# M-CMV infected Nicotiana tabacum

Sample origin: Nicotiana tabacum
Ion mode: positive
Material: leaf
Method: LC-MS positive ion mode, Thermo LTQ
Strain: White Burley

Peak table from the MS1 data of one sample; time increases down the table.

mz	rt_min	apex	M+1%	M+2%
545.1	0.55	1.9e4	-	-
266.8	0.55	1.7e4	-	-
560.3	0.55	1.7e4	-	-
539.2	0.55	1.6e4	-	-
703.0	0.55	1.5e4	-	-
717.0	0.55	1.5e4	-	-
318.3	0.55	1.5e4	-	-
409.0	0.55	1.4e4	-	-
418.8	0.55	1.4e4	-	-
904.7	0.55	1.4e4	-	-
540.7	0.55	1.4e4	-	-
680.7	0.55	1.4e4	-	-
661.2	0.55	1.3e4	56	-
253.9	0.55	1.3e4	-	-
801.2	0.55	1.3e4	-	-
627.2	0.55	1.3e4	-	-
299.1	0.55	1.1e4	-	-
692.4	0.55	1.1e4	-	-
577.0	0.55	1.1e4	-	-
824.0	0.55	1.0e4	-	-
894.2	0.55	1.0e4	-	-
792.0	0.55	9.8e3	-	-
799.8	0.55	9.7e3	-	-
761.2	0.55	9.4e3	-	-
569.0	0.55	8.7e3	-	-
591.0	0.55	8.7e3	-	-
759.0	0.55	8.5e3	-	-
229.0	0.55	8.3e3	-	-
564.9	0.55	8.2e3	-	-
519.2	0.55	7.7e3	-	-
348.5	0.56	4.0e4	-	-
346.3	0.56	2.8e4	-	-
266.0	0.56	2.4e4	-	-
557.1	0.56	2.3e4	-	-
722.8	0.56	2.0e4	-	-
452.2	0.56	1.9e4	-	-
161.0	0.56	1.8e4	-	-
231.0	0.56	1.8e4	-	-
444.2	0.56	1.7e4	-	-
704.1	0.56	1.6e4	-	-
431.0	0.56	1.5e4	-	-
216.2	0.56	1.4e4	-	-
259.0	0.56	1.4e4	-	-
330.9	0.56	1.2e4	-	-
494.2	0.56	1.1e4	-	-
715.8	0.56	1.1e4	-	-
908.8	0.56	1.0e4	-	-
200.0	0.56	7.6e3	-	-
417.0	0.57	2.6e4	-	-
588.1	0.57	2.1e4	-	-
252.9	0.57	1.9e4	-	-
561.0	0.57	1.7e4	-	-
950.7	0.57	1.5e4	-	-
675.4	0.57	1.5e4	-	-
285.0	0.57	1.4e4	-	-
484.9	0.57	1.2e4	-	-
779.6	0.57	1.1e4	-	-
698.6	0.57	1.1e4	-	-
590.5	0.57	1.1e4	-	-
615.5	0.57	9.7e3	-	-
871.5	0.57	9.3e3	-	-
673.7	0.57	8.2e3	-	-
320.8	0.57	3.7e4	-	-
187.0	0.57	2.0e4	-	-
325.3	0.57	1.6e4	-	-
114.0	0.57	1.1e4	-	-
488.8	0.58	3.8e4	-	-
420.8	0.58	2.9e4	-	-
404.9	0.58	2.7e4	-	-
572.7	0.58	2.6e4	-	-
504.8	0.58	2.1e4	-	-
742.4	0.58	1.5e4	-	-
406.9	0.58	1.3e4	-	-
740.7	0.58	1.1e4	42	-
826.5	0.58	9.9e3	-	-
534.8	0.58	9.1e3	-	-
317.2	0.59	3.7e4	-	-
170.1	0.60	2.9e4	-	-
754.4	0.60	2.2e4	-	-
669.3	0.60	2.1e4	-	-
426.9	0.60	2.0e4	-	-
955.5	0.60	1.3e4	95	-
671.1	0.60	1.2e4	-	-
548.7	0.60	9.6e3	-	-
788.4	0.60	8.7e3	-	-
139.1	0.60	8.3e3	-	-
660.6	0.60	7.9e3	-	-
224.1	0.60	7.7e3	-	-
275.0	0.61	4.5e4	-	-
879.7	0.61	4.4e4	-	-
610.7	0.61	3.7e4	20	-
694.5	0.61	3.6e4	40	-
528.8	0.61	3.1e4	-	-
922.6	0.61	3.0e4	39	-
963.5	0.61	2.9e4	-	-
752.5	0.61	2.1e4	-	-
612.8	0.61	1.9e4	29	-
444.9	0.61	1.9e4	-	-
997.6	0.61	1.9e4	74	-
755.6	0.61	1.7e4	-	-
